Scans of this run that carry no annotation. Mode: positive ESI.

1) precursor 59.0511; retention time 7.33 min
masses = { 41.0416, 42.0137, 43.0209, 44.0246, 53.0064, 59.0489 };
heights = { 7.1, 16.7, 100.0, 4.7, 2.5, 4.5 };

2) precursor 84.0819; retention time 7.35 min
masses = { 41.0414, 42.0363, 43.0572, 53.0058, 57.9348, 68.0484 };
heights = { 34.1, 100.0, 14.1, 3.5, 11.9, 3.9 };

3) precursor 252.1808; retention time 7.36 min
masses = { 45.0366, 55.0562, 57.0740, 67.0544, 73.0288, 89.0619, 133.0826, 150.0510, 151.0988, 196.0656 };
heights = { 37.4, 4.5, 4.6, 2.5, 100.0, 12.8, 7.0, 11.1, 14.8, 8.4 };

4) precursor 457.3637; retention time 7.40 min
masses = { 67.0539, 105.0712, 107.0466, 109.1000, 113.0247, 119.0906, 147.1190, 167.0700, 240.2379, 285.2394, 397.4187, 439.2737, 439.3492 };
heights = { 8.7, 5.4, 16.4, 11.1, 8.5, 17.4, 19.3, 65.1, 73.9, 44.8, 52.8, 100.0, 33.3 };

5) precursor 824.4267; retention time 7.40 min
masses = { 124.9978, 137.0607, 339.1312, 451.1658, 483.1886, 527.3171, 585.2467, 603.2784, 807.4556, 807.4923 };
heights = { 3.0, 3.2, 19.9, 25.9, 38.7, 49.7, 62.0, 13.3, 23.1, 100.0 };

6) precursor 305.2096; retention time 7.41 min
masses = { 91.0566, 92.0575, 93.0672, 105.0669, 119.0840, 213.2446 };
heights = { 100.0, 90.5, 20.2, 10.7, 34.3, 61.2 };

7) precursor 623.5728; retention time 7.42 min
masses = { 133.1039, 137.1014, 137.1348, 156.1326, 175.1460, 184.1696, 245.2308, 263.2434, 280.2656, 281.2481, 291.2676, 298.2751, 308.2994, 326.3022 };
heights = { 10.3, 10.5, 16.3, 9.9, 13.1, 19.5, 28.7, 15.3, 57.0, 37.3, 40.6, 92.3, 100.0, 13.5 };

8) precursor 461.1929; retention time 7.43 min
masses = { 69.0763, 107.0847, 119.0923, 197.0539, 293.1587 };
heights = { 72.8, 90.7, 31.9, 82.0, 100.0 };

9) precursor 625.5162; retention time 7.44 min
masses = { 69.0717, 95.0867, 163.1445, 167.1413, 170.1564, 184.1687, 200.1625, 263.2396, 280.2595, 281.2502, 282.2865, 296.2547, 298.2562, 298.2761 };
heights = { 13.3, 26.7, 14.6, 14.7, 20.8, 30.8, 14.5, 29.5, 94.8, 34.4, 15.3, 31.4, 13.8, 100.0 };

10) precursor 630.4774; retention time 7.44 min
masses = { 85.1004, 89.0564, 133.0872, 318.2456, 331.1855, 332.2480, 333.2528, 335.1378, 346.2658, 348.2942, 577.4189, 577.4918, 612.4385, 630.4814 };
heights = { 10.0, 9.2, 12.4, 25.0, 7.9, 15.7, 15.8, 15.8, 4.0, 20.2, 15.6, 10.4, 21.4, 100.0 };

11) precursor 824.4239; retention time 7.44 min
masses = { 131.0496, 163.0779, 179.0716, 199.0832, 337.1047, 424.1867, 451.1464, 483.1765, 483.1894, 585.2301, 585.2548, 807.4827, 807.4965, 824.4191 };
heights = { 30.7, 41.1, 43.2, 30.4, 49.4, 66.5, 71.4, 70.8, 100.0, 45.6, 78.1, 72.2, 30.6, 54.1 };

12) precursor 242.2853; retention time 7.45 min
masses = { 43.0561, 77.0418, 93.0678, 105.0740, 109.1022, 242.2892 };
heights = { 6.0, 16.2, 4.4, 14.2, 14.4, 100.0 };

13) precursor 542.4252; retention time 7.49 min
masses = { 45.0386, 89.0603, 133.0858, 177.1124, 217.1062, 367.2367, 391.1460, 423.1805, 423.1919, 489.3970, 507.3791, 525.3554, 525.4058, 542.4186 };
heights = { 26.1, 45.7, 86.1, 33.3, 27.7, 30.0, 62.0, 74.1, 32.2, 20.8, 21.2, 21.5, 100.0, 94.6 };

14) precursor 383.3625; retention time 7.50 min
masses = { 60.0830, 70.0706, 81.0723, 87.0452, 95.0894, 109.1025, 113.0628, 119.0884, 133.1047, 161.1340, 227.1140, 307.2575, 319.1962, 365.2881 };
heights = { 31.5, 14.6, 15.7, 16.3, 11.3, 24.3, 24.7, 31.7, 36.9, 14.8, 17.5, 40.6, 10.4, 100.0 };

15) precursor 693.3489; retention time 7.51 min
masses = { 145.0303, 149.0633, 177.0544, 321.2483, 395.1852, 396.2020, 623.4055, 675.3522 };
heights = { 13.0, 2.8, 100.0, 4.1, 11.7, 5.3, 9.5, 3.0 };

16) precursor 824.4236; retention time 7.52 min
masses = { 199.0762, 261.0977, 291.1029, 297.1140, 321.1136, 359.1326, 423.1766, 451.1581, 483.1847, 527.3163, 553.2371, 585.2532, 705.3072, 705.3389 };
heights = { 33.3, 29.2, 14.3, 12.0, 100.0, 35.5, 64.2, 17.7, 73.3, 19.2, 14.7, 25.3, 33.3, 46.1 };

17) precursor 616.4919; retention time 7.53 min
masses = { 199.1895, 227.1748, 261.1614, 319.2201, 319.2476, 320.2570, 321.2543, 374.2420, 459.3227, 487.3262, 572.4205, 599.4148, 600.3934, 600.4203 };
heights = { 2.9, 6.8, 5.7, 11.9, 10.0, 100.0, 3.2, 6.8, 3.1, 9.0, 6.3, 4.3, 6.4, 21.8 };

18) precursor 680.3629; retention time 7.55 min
masses = { 119.0485, 147.0427, 262.1715, 374.2402, 488.3402, 499.2841, 556.3665, 599.4095, 600.3964, 601.4167, 622.3845, 631.4650, 645.3088, 663.4600 };
heights = { 9.5, 100.0, 12.1, 12.8, 11.0, 8.3, 7.8, 10.2, 12.2, 51.7, 42.4, 8.3, 8.4, 10.7 };

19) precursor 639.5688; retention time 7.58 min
masses = { 135.1155, 156.1375, 172.1380, 245.2311, 263.2416, 263.2557, 280.2683, 281.2505, 298.2724, 298.3033, 307.2733, 324.2905, 325.2952, 622.5260 };
heights = { 23.4, 16.3, 18.6, 22.2, 38.1, 15.4, 96.5, 29.8, 63.1, 16.3, 53.6, 97.8, 100.0, 47.2 };

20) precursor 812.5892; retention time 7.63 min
masses = { 263.2366, 280.2571, 298.2714, 298.3053, 348.2702, 384.3199, 487.2915, 515.2245, 518.3375, 539.3284, 701.3448, 701.3841, 777.4702, 777.4978 };
heights = { 24.1, 18.1, 46.4, 9.3, 10.1, 7.9, 23.8, 24.5, 18.4, 9.4, 64.3, 100.0, 15.0, 30.1 };

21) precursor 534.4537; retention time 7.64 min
masses = { 87.0444, 88.0758, 102.0937, 147.1224, 163.0724, 203.1816, 219.1727, 256.2641, 263.2289, 274.2741, 305.2109, 355.2638, 523.3161, 534.4518 };
heights = { 1.3, 1.0, 0.9, 1.9, 1.0, 1.1, 14.4, 34.1, 1.2, 1.7, 1.7, 0.7, 3.3, 100.0 };

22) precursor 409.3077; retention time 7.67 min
masses = { 80.0509, 81.0686, 105.0693, 107.0482, 147.0773, 149.1279, 181.0825, 304.2188, 363.2339 };
heights = { 100.0, 3.1, 7.0, 3.5, 8.3, 8.3, 32.0, 11.9, 77.9 };

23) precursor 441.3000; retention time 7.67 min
masses = { 95.0837, 107.0838, 113.0241, 145.1014, 147.1163, 167.0701, 217.1885, 307.1017, 331.2349, 382.2791, 405.3051, 423.2834, 423.3492, 441.3053 };
heights = { 5.0, 4.0, 27.3, 3.5, 6.3, 72.3, 3.8, 6.8, 4.7, 3.8, 3.9, 31.2, 13.3, 100.0 };

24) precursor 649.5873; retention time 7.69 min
masses = { 177.0547, 195.0646, 203.1789, 279.2667, 289.2538, 307.2601, 309.2827, 320.2534, 324.2880, 324.3350, 325.2893, 326.2995, 437.3488, 631.4525 };
heights = { 6.2, 4.6, 5.3, 6.3, 7.2, 41.6, 3.3, 15.9, 100.0, 3.5, 8.5, 6.3, 7.3, 3.5 };

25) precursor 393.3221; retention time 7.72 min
masses = { 45.0395, 57.0745, 80.0513, 83.0895, 105.0676 };
heights = { 30.2, 17.0, 100.0, 81.9, 92.2 };

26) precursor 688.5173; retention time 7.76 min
masses = { 89.0621, 133.0847, 133.0958, 177.1158, 181.0882, 324.2403, 358.0371, 503.2990, 688.5272 };
heights = { 11.6, 11.3, 5.7, 6.5, 3.3, 4.4, 4.7, 38.6, 100.0 };

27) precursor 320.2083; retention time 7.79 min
masses = { 104.9817, 118.9964, 121.0132, 137.0059, 203.0924, 285.1684 };
heights = { 3.0, 9.7, 67.6, 3.5, 62.0, 100.0 };

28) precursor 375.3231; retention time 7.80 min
masses = { 46.0691, 85.0276, 91.0555, 95.0908, 97.1019, 112.9990, 149.1365, 161.1359 };
heights = { 100.0, 10.1, 10.4, 42.7, 32.3, 34.9, 53.4, 27.8 };

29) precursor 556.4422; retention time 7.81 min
masses = { 45.0361, 83.0871, 89.0608, 117.0923, 133.0865, 135.1182, 175.0980, 177.1131, 221.1352, 257.2459, 265.1623, 371.2288, 539.4036, 556.4487 };
heights = { 7.8, 4.5, 46.0, 4.0, 35.2, 14.3, 4.9, 22.8, 5.5, 7.9, 4.0, 100.0, 5.7, 66.4 };

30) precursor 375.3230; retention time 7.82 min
masses = { 46.0683, 81.0690, 95.0864, 97.0641 };
heights = { 100.0, 28.4, 12.3, 6.2 };

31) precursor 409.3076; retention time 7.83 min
masses = { 69.0720, 80.0505, 107.0513, 111.1164, 133.0626, 133.0719, 133.1427, 225.1680, 391.3192 };
heights = { 3.6, 100.0, 2.6, 4.6, 2.5, 2.5, 3.4, 2.2, 10.8 };

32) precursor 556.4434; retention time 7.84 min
masses = { 45.0373, 71.0879, 87.0417, 89.0612, 133.0865, 177.1143, 265.1692, 283.1736, 371.2243, 503.3656, 521.4503, 539.4034, 556.4381 };
heights = { 12.2, 2.0, 2.3, 51.8, 52.9, 25.0, 18.8, 6.1, 100.0, 2.7, 5.5, 18.3, 99.7 };

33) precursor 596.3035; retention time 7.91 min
masses = { 80.0501, 93.0687, 95.0848, 105.0713, 119.0591, 119.0827, 119.0991, 235.1510, 263.2462, 283.1535, 514.3995, 517.2626, 555.3022, 561.3730 };
heights = { 100.0, 8.8, 6.7, 14.1, 10.0, 47.4, 10.0, 28.1, 22.3, 15.4, 31.1, 93.6, 10.8, 32.5 };

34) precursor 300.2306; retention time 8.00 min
masses = { 55.0557, 57.0714, 67.0562, 89.0602, 133.0883, 228.2308, 300.2272 };
heights = { 4.8, 4.8, 10.5, 42.4, 44.4, 82.3, 100.0 };

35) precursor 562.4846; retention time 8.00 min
masses = { 155.0739, 173.0836, 225.1619, 236.1517, 239.1424, 284.3330, 285.3334, 345.1567, 544.4539, 545.2303, 545.2633 };
heights = { 7.3, 7.8, 7.9, 2.0, 4.1, 100.0, 39.8, 21.9, 12.2, 9.2, 28.9 };

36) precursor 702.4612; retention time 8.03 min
masses = { 109.0977, 155.1070, 384.3316, 385.3335, 386.3611, 401.3589, 402.3460, 425.3196, 666.5773, 666.5992, 667.5942, 667.6060, 667.6331, 685.6046 };
heights = { 20.2, 18.1, 13.3, 44.9, 16.4, 34.5, 26.0, 17.2, 43.2, 100.0, 13.5, 10.8, 10.8, 24.6 };

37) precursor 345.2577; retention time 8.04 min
masses = { 41.0415, 57.0729, 100.0796, 111.0434, 121.1005, 156.1385 };
heights = { 7.5, 64.0, 35.1, 6.2, 4.3, 100.0 };

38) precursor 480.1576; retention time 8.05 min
masses = { 73.0490, 149.0446, 207.0335, 223.0628, 248.9886, 265.0186, 266.9992, 281.0506, 297.0826, 299.0620, 341.0233, 355.0732, 371.0999, 445.1189 };
heights = { 8.7, 11.0, 58.0, 61.9, 5.3, 11.2, 13.5, 100.0, 18.7, 13.3, 8.1, 24.0, 15.2, 6.4 };

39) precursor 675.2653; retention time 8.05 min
masses = { 469.1814, 514.1797, 557.2360, 588.2458, 588.2778, 600.2216, 615.2147, 615.2546, 616.2421, 616.2852, 643.2436, 643.2815, 647.2729, 675.2681 };
heights = { 7.4, 7.2, 100.0, 36.1, 16.0, 8.4, 6.1, 46.2, 93.4, 8.0, 48.9, 9.3, 5.0, 90.3 };

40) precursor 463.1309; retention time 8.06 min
masses = { 73.0483, 149.0444, 191.0139, 207.0311, 223.0642, 265.0207, 266.9973, 281.0514, 297.0846, 341.0225, 355.0683, 355.0826, 429.0877, 443.3514 };
heights = { 7.1, 11.3, 7.1, 60.1, 50.1, 25.1, 26.9, 100.0, 11.3, 7.6, 10.4, 6.5, 5.7, 5.8 };

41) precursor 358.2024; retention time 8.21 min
masses = { 46.0666, 80.0504, 109.1024, 157.9948, 172.0055, 340.3725 };
heights = { 16.2, 100.0, 3.6, 12.9, 13.4, 18.9 };

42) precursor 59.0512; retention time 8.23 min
masses = { 41.0395, 42.0124, 42.0176, 43.0202, 44.0292, 53.0006, 59.0515 };
heights = { 3.4, 6.5, 2.3, 100.0, 7.9, 3.9, 8.9 };

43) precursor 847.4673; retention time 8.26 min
masses = { 87.0805, 127.0394, 173.1520, 195.1089, 229.1434, 241.1150, 277.1337, 337.1529, 343.2109, 355.1758, 469.2408, 487.2671, 533.3468, 685.4073 };
heights = { 22.1, 12.5, 100.0, 14.2, 74.1, 10.6, 8.5, 6.2, 36.1, 60.8, 62.4, 7.5, 11.8, 13.3 };

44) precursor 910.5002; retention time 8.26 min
masses = { 129.0916, 157.0904, 271.1531, 383.2030, 385.2245, 443.3388, 455.2332, 469.2466, 497.2222, 857.4427, 887.4565, 887.5077, 910.4932, 910.5133 };
heights = { 5.3, 3.9, 4.4, 7.9, 4.4, 3.8, 4.8, 12.5, 5.9, 5.2, 100.0, 16.3, 7.4, 28.3 };

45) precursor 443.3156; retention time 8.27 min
masses = { 113.0238, 133.1025, 147.1174, 153.0546, 167.0704, 181.0859, 195.1009, 203.1790, 209.1144, 223.1328, 235.1332, 343.2282, 425.3045, 443.3210 };
heights = { 40.8, 5.1, 3.6, 5.9, 94.7, 4.0, 3.2, 3.7, 4.1, 4.7, 3.0, 7.2, 100.0, 61.1 };

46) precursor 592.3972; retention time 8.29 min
masses = { 81.0726, 95.0887, 109.1026, 121.1002, 123.1183, 128.1067, 133.0991, 179.1745, 245.2253, 263.2401, 280.2656, 281.2603, 302.2431, 302.2594 };
heights = { 9.9, 16.1, 10.1, 12.9, 12.2, 7.8, 7.9, 9.2, 32.2, 83.4, 100.0, 16.2, 45.9, 16.9 };

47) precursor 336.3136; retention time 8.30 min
masses = { 68.0254, 70.0396, 99.0916, 112.0598, 124.0840, 126.1019, 151.0938, 155.1530, 168.1205, 180.1480, 224.1851, 278.2306, 280.2476, 334.2874 };
heights = { 6.9, 3.9, 7.5, 3.2, 4.8, 3.7, 2.7, 14.2, 15.4, 10.2, 38.8, 2.7, 100.0, 4.6 };

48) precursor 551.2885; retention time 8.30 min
masses = { 135.1126, 153.1250, 533.2470, 533.2855, 551.2933 };
heights = { 4.0, 2.1, 5.9, 100.0, 56.5 };

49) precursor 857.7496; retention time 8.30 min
masses = { 261.1926, 289.1958, 290.1906, 299.2389, 299.7407, 438.8616, 439.3559, 439.3805, 560.4469, 578.3625, 578.4950, 578.9866 };
heights = { 7.6, 24.0, 2.7, 100.0, 17.6, 95.0, 31.2, 3.3, 3.7, 28.3, 77.2, 28.3 };

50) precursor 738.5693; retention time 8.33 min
masses = { 149.1331, 191.1073, 245.1510, 302.2528, 315.2321, 333.2428, 441.3645, 459.3081 };
heights = { 3.1, 4.5, 4.6, 10.7, 100.0, 13.7, 2.7, 37.6 };

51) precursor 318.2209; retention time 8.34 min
masses = { 69.0695, 71.0896, 91.0533, 133.1025, 318.2250 };
heights = { 7.2, 14.5, 37.0, 19.9, 100.0 };

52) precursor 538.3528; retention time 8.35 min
masses = { 69.0693, 80.0505, 95.0839, 129.0576, 147.1200, 149.1347, 191.1124, 259.2351, 281.0563, 283.0382, 315.2344, 328.9613, 505.0780, 505.1002 };
heights = { 4.9, 100.0, 7.6, 6.7, 16.6, 11.9, 8.1, 9.4, 6.5, 9.9, 88.4, 14.2, 4.4, 13.2 };

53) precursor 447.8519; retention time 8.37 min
masses = { 79.0535, 80.0636, 81.0712, 121.1001, 125.0974, 135.1117, 155.9959, 170.0106, 198.0410, 199.0524, 337.1749, 337.1930, 337.2020, 338.2026 };
heights = { 15.9, 12.8, 20.4, 11.8, 8.0, 8.3, 14.9, 18.6, 10.1, 13.4, 43.5, 100.0, 21.7, 13.1 };

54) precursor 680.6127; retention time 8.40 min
masses = { 95.0878, 139.1444, 302.2474, 329.3271, 347.3297, 365.3417, 383.3166, 383.3490, 400.3478, 401.2670, 401.3541, 501.3646, 627.4333, 645.4780 };
heights = { 12.5, 11.7, 94.8, 10.3, 54.2, 58.3, 11.1, 100.0, 25.5, 73.6, 54.0, 9.5, 10.7, 14.4 };

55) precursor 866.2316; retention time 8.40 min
masses = { 263.2336, 279.2440, 307.2232, 307.7188, 336.1925, 337.1929, 441.3820, 446.8543, 447.3538, 447.8489, 586.4869, 586.9788, 587.3619, 587.4808 };
heights = { 13.2, 14.2, 46.0, 31.2, 24.8, 100.0, 13.0, 15.6, 14.7, 38.5, 15.9, 30.0, 13.1, 65.5 };

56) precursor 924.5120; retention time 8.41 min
masses = { 129.0903, 157.0861, 229.1434, 241.1103, 271.1555, 355.1761, 365.2257, 365.2449, 366.2276, 385.2273, 469.2499, 644.4797, 645.4888, 924.5192 };
heights = { 4.2, 12.1, 5.4, 4.0, 8.4, 4.8, 7.1, 3.8, 5.5, 5.3, 13.9, 2.9, 5.1, 100.0 };

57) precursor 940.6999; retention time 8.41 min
masses = { 157.0844, 224.0569, 240.0897, 336.1633, 336.1836, 380.1732, 381.2046, 382.1905, 481.2914, 482.2996, 615.4392, 661.4556 };
heights = { 3.9, 9.4, 3.6, 5.7, 100.0, 6.1, 30.6, 80.7, 13.7, 25.8, 35.0, 24.2 };

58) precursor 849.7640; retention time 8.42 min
masses = { 291.2477, 291.7553, 430.8728, 431.3789, 439.8731, 570.3942, 570.4214, 570.5070, 571.0013, 760.5886 };
heights = { 45.0, 11.1, 43.9, 27.1, 5.1, 5.8, 5.8, 100.0, 66.0, 9.0 };

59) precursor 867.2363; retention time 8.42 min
masses = { 263.2426, 336.1790, 336.1915, 337.1919, 338.1844, 338.2068, 447.8457, 448.3561, 587.4833, 587.9807, 588.4530, 588.4750, 588.5005, 727.5946 };
heights = { 10.4, 9.2, 9.2, 100.0, 14.5, 10.5, 29.5, 33.3, 36.4, 70.9, 8.7, 15.6, 13.0, 11.6 };

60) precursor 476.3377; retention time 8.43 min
masses = { 69.0717, 93.0710, 107.0849, 121.0994, 145.1039, 149.1332, 191.1078, 219.2155, 227.1410, 231.1434, 233.1521, 245.1590, 315.2323, 333.2430 };
heights = { 9.9, 4.7, 6.2, 5.4, 3.9, 18.6, 5.6, 15.1, 7.4, 4.5, 4.9, 7.3, 100.0, 43.9 };

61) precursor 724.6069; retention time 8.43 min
masses = { 131.0895, 263.2396, 302.2462, 353.3029, 391.3069, 409.3166, 409.3448, 427.3000, 427.3468, 427.3794, 445.3336, 445.3571, 706.5134, 724.6051 };
heights = { 4.0, 4.2, 11.3, 8.1, 5.2, 12.3, 8.9, 9.0, 94.9, 14.4, 3.7, 14.8, 9.2, 100.0 };

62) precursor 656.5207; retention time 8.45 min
masses = { 256.2662, 280.2708, 302.2458, 327.2774, 377.2656, 377.3156, 558.4114, 558.4379, 585.4292, 603.4808, 621.4385, 638.4651, 639.4594, 656.5203 };
heights = { 28.0, 8.0, 29.2, 3.1, 100.0, 5.9, 10.8, 5.1, 3.1, 3.2, 9.7, 9.9, 3.3, 4.4 };

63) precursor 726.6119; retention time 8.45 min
masses = { 307.2187, 307.7220, 336.1817, 337.1833, 429.3576, 446.3181, 447.2686, 447.3218, 447.3808, 587.4764, 655.4418, 663.4592, 691.5244, 709.5413 };
heights = { 66.7, 55.3, 37.8, 73.8, 47.3, 36.7, 55.1, 80.4, 62.1, 36.9, 61.2, 50.4, 100.0, 69.5 };

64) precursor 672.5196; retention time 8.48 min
masses = { 89.0594, 89.0668, 123.1156, 133.0872, 155.1414, 177.1139, 303.2364, 309.1917, 318.2201, 393.3154, 459.2764, 637.4377, 655.5093, 672.5251 };
heights = { 11.6, 3.3, 3.9, 23.2, 4.4, 4.7, 6.1, 9.3, 3.1, 10.5, 62.2, 8.9, 36.0, 100.0 };

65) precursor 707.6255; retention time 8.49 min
masses = { 171.0990, 350.2726, 391.2913, 391.3639, 409.3026, 409.3341, 410.3063, 427.3505, 428.3092, 428.3495, 428.3643 };
heights = { 17.2, 8.2, 17.4, 17.4, 17.8, 17.8, 44.5, 36.3, 100.0, 40.9, 9.1 };

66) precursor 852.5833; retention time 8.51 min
masses = { 155.0137, 280.2659, 291.2016, 313.2755, 391.2087, 393.3040, 495.3068, 555.2853, 555.3303, 573.3127, 573.3559, 573.4230, 799.5485, 817.5543 };
heights = { 19.8, 19.4, 14.8, 100.0, 17.2, 17.2, 19.3, 34.1, 13.7, 48.6, 31.2, 76.3, 41.0, 16.6 };

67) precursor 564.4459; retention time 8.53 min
masses = { 95.0839, 107.0818, 121.1001, 280.2578, 285.2597, 381.3375, 437.3589, 437.3719, 455.3535, 455.3744, 511.3935, 529.4060, 529.4377, 547.2640 };
heights = { 5.6, 7.1, 5.1, 5.8, 15.5, 13.5, 24.0, 14.4, 4.9, 33.1, 7.8, 100.0, 13.2, 12.1 };

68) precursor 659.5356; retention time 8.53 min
masses = { 81.0199, 150.0908, 192.1357, 193.1438, 221.1371, 222.1469, 238.1426, 302.2376, 334.1847, 334.2687, 380.1912, 380.2751, 624.4723, 659.5274 };
heights = { 10.7, 7.6, 12.9, 71.7, 7.6, 100.0, 20.9, 8.8, 32.5, 25.3, 22.0, 46.0, 11.3, 15.2 };

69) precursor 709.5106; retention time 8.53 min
masses = { 302.2411, 394.3203, 394.3777, 411.2983, 411.3129, 412.3503, 429.3194, 429.3436, 430.2763, 430.3416, 691.5267, 691.5479, 692.4247, 709.5169 };
heights = { 7.0, 27.8, 6.0, 6.1, 6.1, 10.2, 24.9, 6.2, 8.3, 18.7, 7.9, 7.9, 7.9, 100.0 };

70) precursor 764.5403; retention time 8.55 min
masses = { 313.2752, 444.2518, 458.2439, 461.2057, 472.2132, 485.2283, 485.2527, 485.3696, 503.2444, 517.2582, 535.2839, 545.2471, 573.2495, 605.2833 };
heights = { 61.2, 5.2, 7.9, 7.9, 6.7, 16.2, 11.5, 9.5, 8.9, 18.1, 12.9, 100.0, 20.5, 6.0 };

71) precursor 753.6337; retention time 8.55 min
masses = { 280.2619, 351.3576, 380.3147, 438.3487, 439.4006, 456.3542, 474.3129, 574.4713, 699.4575, 718.4884, 718.5583, 735.5292, 735.6392, 753.6387 };
heights = { 5.1, 8.1, 9.9, 6.4, 4.5, 9.2, 7.0, 8.5, 5.7, 9.9, 4.5, 9.2, 7.5, 100.0 };

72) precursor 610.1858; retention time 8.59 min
masses = { 73.0486, 119.0913, 147.0679, 221.0845, 251.1893, 263.2354, 280.2658, 281.0537, 355.0713, 377.3170, 464.2247, 575.4174, 575.4436, 610.1936 };
heights = { 6.6, 6.7, 19.7, 18.3, 7.3, 15.0, 23.3, 41.4, 100.0, 19.5, 6.7, 11.1, 33.3, 19.0 };

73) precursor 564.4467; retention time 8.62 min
masses = { 95.0874, 97.1034, 163.1472, 345.3151, 363.3259, 381.3372, 437.3578, 455.3724, 511.4057, 529.4089 };
heights = { 2.4, 2.9, 2.2, 4.4, 10.2, 12.4, 25.5, 25.8, 8.4, 100.0 };

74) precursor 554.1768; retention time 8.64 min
masses = { 73.0480, 80.0528, 147.0673, 207.0319, 223.0643, 265.0166, 267.0006, 281.0508, 297.0800, 341.0179, 355.0712, 371.1008, 429.1079, 519.1314 };
heights = { 9.6, 4.2, 3.4, 24.2, 41.1, 3.3, 43.7, 51.7, 6.8, 8.6, 100.0, 80.5, 3.4, 3.7 };

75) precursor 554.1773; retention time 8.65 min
masses = { 73.0481, 207.0330, 223.0638, 265.0297, 266.9975, 281.0524, 297.0857, 341.0193, 355.0701, 371.1019, 519.1416 };
heights = { 10.0, 25.5, 36.7, 5.9, 39.1, 56.2, 7.7, 7.3, 100.0, 82.0, 2.4 };

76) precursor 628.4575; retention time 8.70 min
masses = { 107.0480, 133.0655, 145.0661, 147.0805, 163.0745, 181.0868, 205.1253, 223.1318, 239.1043, 256.2635, 373.1898, 593.4333, 610.5054, 611.4774 };
heights = { 10.0, 18.3, 5.5, 13.5, 13.8, 14.7, 4.1, 6.2, 5.0, 100.0, 9.9, 5.5, 3.8, 6.6 };

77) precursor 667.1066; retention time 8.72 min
masses = { 256.2647, 257.2744, 278.2331, 312.1822, 386.3322, 411.8479, 411.8806, 420.8553, 538.4905, 539.4759, 539.9816, 567.4353, 567.4603 };
heights = { 100.0, 12.1, 12.5, 4.4, 14.8, 56.0, 15.3, 15.4, 17.5, 75.5, 37.9, 59.7, 26.9 };

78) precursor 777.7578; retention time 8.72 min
masses = { 256.2638, 256.2854, 267.2446, 341.3025, 394.8745, 395.3766, 403.8798, 404.3897, 425.3455, 486.3652, 522.5018, 523.0074 };
heights = { 48.0, 2.0, 5.2, 4.7, 41.8, 20.6, 18.9, 4.4, 2.6, 2.1, 100.0, 65.2 };

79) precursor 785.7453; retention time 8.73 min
masses = { 153.0856, 257.2618, 275.2343, 275.7440, 284.2351, 331.1887, 402.8652, 403.3650, 512.3936, 530.4877, 530.9851, 539.4858, 732.5658, 767.5787 };
heights = { 2.8, 4.8, 39.7, 11.2, 3.8, 5.5, 100.0, 27.1, 13.6, 86.9, 32.8, 3.5, 6.1, 8.3 };

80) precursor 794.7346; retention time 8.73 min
masses = { 256.2634, 257.2675, 283.2843, 385.2357, 411.8588, 412.3485, 420.8564, 539.4782, 539.5094, 539.5383, 539.9844, 567.4349, 568.4529, 776.6015 };
heights = { 59.5, 18.4, 8.4, 7.5, 33.7, 8.9, 11.8, 100.0, 8.4, 6.7, 47.5, 36.1, 8.7, 7.5 };

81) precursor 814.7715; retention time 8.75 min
masses = { 278.2458, 304.2606, 533.5039, 545.2534, 559.5048, 573.2393, 605.2690 };
heights = { 30.5, 100.0, 3.1, 10.9, 3.8, 3.3, 3.3 };

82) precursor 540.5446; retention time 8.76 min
masses = { 97.1017, 135.1150, 247.2431, 256.2616, 257.2634, 258.2694, 259.2717, 265.2495, 266.2540, 267.2588, 282.2791, 283.2828, 284.2865, 285.2857 };
heights = { 5.3, 3.8, 4.4, 100.0, 27.7, 47.2, 16.8, 5.6, 4.8, 4.4, 17.5, 23.9, 22.7, 15.0 };

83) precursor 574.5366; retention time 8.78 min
masses = { 95.0869, 175.1512, 264.2707, 282.2846, 293.2649, 293.7598, 304.2494, 433.8970, 433.9384, 434.4024, 538.4549, 556.4400, 556.4590, 574.5303 };
heights = { 9.0, 12.2, 7.5, 34.8, 58.9, 21.7, 18.1, 100.0, 33.5, 26.4, 5.3, 16.3, 16.3, 38.4 };

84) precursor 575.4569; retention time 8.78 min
masses = { 67.0580, 95.0847, 109.1005, 121.1025, 135.1147, 293.2665, 304.2362, 359.3642, 377.3876, 395.3882, 413.4017, 434.9022, 557.4606, 558.3765 };
heights = { 8.6, 11.7, 6.3, 7.9, 10.3, 6.9, 5.6, 19.0, 28.1, 100.0, 13.9, 30.0, 13.3, 11.4 };

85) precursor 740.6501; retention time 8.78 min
masses = { 95.0851, 203.1785, 265.2551, 282.2789, 367.3158, 423.3206, 423.3492, 423.3671, 441.3540, 459.3052, 459.3506, 709.3223, 722.6351 };
heights = { 4.3, 2.4, 8.2, 20.5, 4.3, 4.6, 30.7, 5.7, 100.0, 9.5, 9.5, 11.9, 9.0 };

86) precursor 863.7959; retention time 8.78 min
masses = { 301.2518, 301.7513, 441.8886, 442.3899, 582.4902, 582.5225, 583.0239, 723.1545 };
heights = { 82.4, 13.0, 100.0, 49.4, 10.0, 58.6, 22.9, 8.9 };

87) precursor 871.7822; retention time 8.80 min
masses = { 301.2517, 301.7549, 308.7425, 309.2387, 309.7351, 441.8714, 449.3771, 449.8721, 450.3752, 450.8705, 572.4456, 590.4261, 590.5007, 591.0079 };
heights = { 13.2, 4.7, 15.3, 68.4, 21.5, 5.1, 27.1, 100.0, 25.4, 9.2, 6.5, 6.6, 51.5, 25.8 };

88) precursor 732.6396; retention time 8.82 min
masses = { 304.2613, 339.2044, 415.3258, 433.3187, 450.8718, 451.3463, 451.3740, 697.4079, 697.4377, 697.4733, 698.4391, 715.4323, 715.4511, 715.6003 };
heights = { 95.1, 32.3, 15.9, 12.2, 16.6, 39.4, 22.8, 100.0, 84.6, 25.8, 10.3, 26.1, 26.1, 15.6 };

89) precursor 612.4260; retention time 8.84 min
masses = { 95.0868, 97.1053, 111.0741, 111.1117, 121.0990, 125.0923, 133.0627, 177.1562, 247.2362, 265.2503, 282.2750, 313.2674, 331.1642, 331.2877 };
heights = { 5.5, 8.9, 4.8, 4.8, 9.3, 5.0, 10.4, 4.5, 15.1, 25.6, 100.0, 22.0, 6.2, 6.2 };

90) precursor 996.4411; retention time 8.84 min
masses = { 417.3463, 433.8994, 433.9258, 434.4001, 574.5030, 574.5320, 575.0347, 681.5657, 918.6411, 943.5670, 961.6913, 961.7220, 979.6388, 979.6899 };
heights = { 6.5, 29.3, 4.7, 10.0, 3.8, 100.0, 33.8, 5.0, 5.8, 3.9, 6.0, 6.0, 10.0, 30.1 };

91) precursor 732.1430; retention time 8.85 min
masses = { 97.1031, 282.2745, 336.1761, 338.1935, 339.2021, 433.3279, 450.8752, 450.8923, 451.3119, 461.3385, 591.5123, 592.0233, 619.4802, 697.4273 };
heights = { 3.6, 29.3, 4.4, 7.8, 39.9, 7.5, 11.5, 5.1, 28.2, 19.4, 8.8, 8.8, 45.0, 100.0 };

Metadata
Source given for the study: unidentified soil organisms
Instrument: TripleTOF 5600
This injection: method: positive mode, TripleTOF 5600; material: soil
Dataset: Nitrogen deposition soil samples
